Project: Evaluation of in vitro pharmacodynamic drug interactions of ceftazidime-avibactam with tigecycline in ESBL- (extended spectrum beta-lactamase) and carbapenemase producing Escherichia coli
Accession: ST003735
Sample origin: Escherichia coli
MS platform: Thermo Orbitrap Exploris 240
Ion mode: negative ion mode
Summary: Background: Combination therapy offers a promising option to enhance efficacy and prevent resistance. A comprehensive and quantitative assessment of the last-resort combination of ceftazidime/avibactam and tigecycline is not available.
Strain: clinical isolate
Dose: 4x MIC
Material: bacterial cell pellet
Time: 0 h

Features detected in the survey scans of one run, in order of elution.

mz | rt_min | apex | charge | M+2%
839.547 | 8.94 | 3.0e5 | - | -
305.098 | 8.95 | 3.9e5 | - | -
386.926 | 8.95 | 3.7e5 | - | -
881.049 | 8.95 | 3.0e5 | - | -
127.997 | 8.95 | 1.7e5 | - | -
387.133 | 8.96 | 4.0e5 | - | -
305.008 | 8.96 | 4.0e5 | - | -
731.012 | 8.96 | 3.8e5 | - | -
155.033 | 8.96 | 2.0e5 | - | -
472.037 | 8.97 | 4.7e5 | - | -
580.059 | 8.97 | 3.4e5 | - | -
158.939 | 8.97 | 3.0e5 | - | -
463.012 | 8.97 | 2.3e5 | - | -
662.062 | 8.97 | 2.0e5 | - | -
666.069 | 8.98 | 6.2e5 | - | -
223.013 | 8.98 | 3.8e5 | - | -
283.029 | 8.98 | 3.4e5 | - | -
76.257 | 8.98 | 2.8e5 | - | -
141.061 | 8.98 | 2.8e5 | - | -
472.004 | 8.98 | 2.7e5 | - | -
420.060 | 8.99 | 1.2e6 | - | -
502.063 | 8.99 | 1.2e6 | - | -
338.057 | 8.99 | 1.1e6 | - | -
584.066 | 8.99 | 7.9e5 | - | -
256.054 | 8.99 | 4.3e5 | - | -
334.050 | 8.99 | 3.8e5 | - | -
768.020 | 8.99 | 3.8e5 | - | -
299.006 | 8.99 | 2.0e5 | - | -
170.044 | 9.00 | 7.9e5 | - | -
365.032 | 9.00 | 3.4e5 | - | -
748.071 | 9.00 | 3.0e5 | - | -
252.047 | 9.00 | 1.7e5 | - | -
276.992 | 9.00 | 1.4e5 | - | -
140.995 | 9.01 | 9.0e5 | - | -
416.053 | 9.01 | 4.7e5 | - | -
686.016 | 9.01 | 2.4e5 | - | -
498.056 | 9.02 | 4.1e5 | - | -
809.022 | 9.02 | 3.8e5 | - | -
656.996 | 9.02 | 3.3e5 | - | -
509.022 | 9.02 | 2.5e5 | - | -
738.999 | 9.02 | 2.2e5 | - | -
727.019 | 9.02 | 2.0e5 | - | -
141.014 | 9.03 | 2.2e6 | - | -
92.048 | 9.03 | 1.6e6 | - | -
88.040 | 9.03 | 6.9e5 | - | -
850.023 | 9.03 | 2.2e5 | - | -
143.024 | 9.03 | 1.6e5 | - | -
116.072 | 9.03 | 1.3e5 | - | -
140.994 | 9.05 | 1.3e6 | - | -
485.003 | 9.05 | 8.2e5 | 1 | -
446.982 | 9.05 | 1.7e5 | - | -
568.010 | 9.06 | 1.4e5 | - | -
492.991 | 9.07 | 2.1e5 | - | -
61.018 | 9.08 | 2.1e6 | - | -
403.001 | 9.08 | 7.8e5 | - | -
196.994 | 9.08 | 3.9e5 | - | -
159.078 | 9.08 | 3.8e5 | - | -
390.001 | 9.08 | 3.3e5 | - | -
225.995 | 9.08 | 1.2e5 | - | -
405.087 | 9.08 | 1.2e5 | - | -
61.988 | 9.09 | 1.7e6 | - | -
143.992 | 9.09 | 1.1e6 | - | -
241.081 | 9.09 | 4.0e5 | - | -
345.016 | 9.09 | 2.8e5 | - | -
574.994 | 9.09 | 2.1e5 | - | -
307.998 | 9.09 | 1.4e5 | - | -
375.180 | 9.10 | 1.3e5 | - | -
141.040 | 9.11 | 9.2e5 | - | -
244.055 | 9.11 | 9.7e4 | - | -
605.004 | 9.11 | 9.1e4 | - | -
634.993 | 9.11 | 8.8e4 | - | -
388.985 | 9.11 | 7.7e4 | - | -
205.071 | 9.12 | 1.6e5 | - | -
180.023 | 9.12 | 1.2e5 | - | -
367.071 | 9.12 | 1.0e5 | - | -
130.088 | 9.12 | 9.1e4 | - | -
203.064 | 9.13 | 3.9e5 | - | -
269.212 | 9.13 | 1.5e5 | - | -
696.086 | 9.14 | 2.7e5 | 1 | -
304.949 | 9.14 | 1.0e5 | - | -
114.056 | 9.14 | 9.0e4 | - | -
207.042 | 9.15 | 1.8e6 | - | -
267.118 | 9.15 | 1.4e6 | - | -
368.074 | 9.15 | 1.3e6 | - | -
450.077 | 9.15 | 1.2e6 | 1 | -
286.071 | 9.15 | 1.1e6 | - | -
532.080 | 9.15 | 7.6e5 | 1 | -
614.083 | 9.15 | 5.2e5 | 1 | -
190.052 | 9.15 | 2.8e5 | - | -
121.061 | 9.15 | 2.4e5 | - | -
200.054 | 9.15 | 2.1e5 | - | -
111.020 | 9.15 | 1.2e5 | - | -
206.039 | 9.15 | 1.2e5 | - | -
354.058 | 9.15 | 1.2e5 | - | -
449.074 | 9.15 | 9.1e4 | - | -
266.115 | 9.16 | 1.8e5 | - | -
778.088 | 9.16 | 1.4e5 | - | -
518.064 | 9.16 | 1.3e5 | - | -
263.013 | 9.16 | 1.2e5 | - | -
349.121 | 9.16 | 1.0e5 | - | -
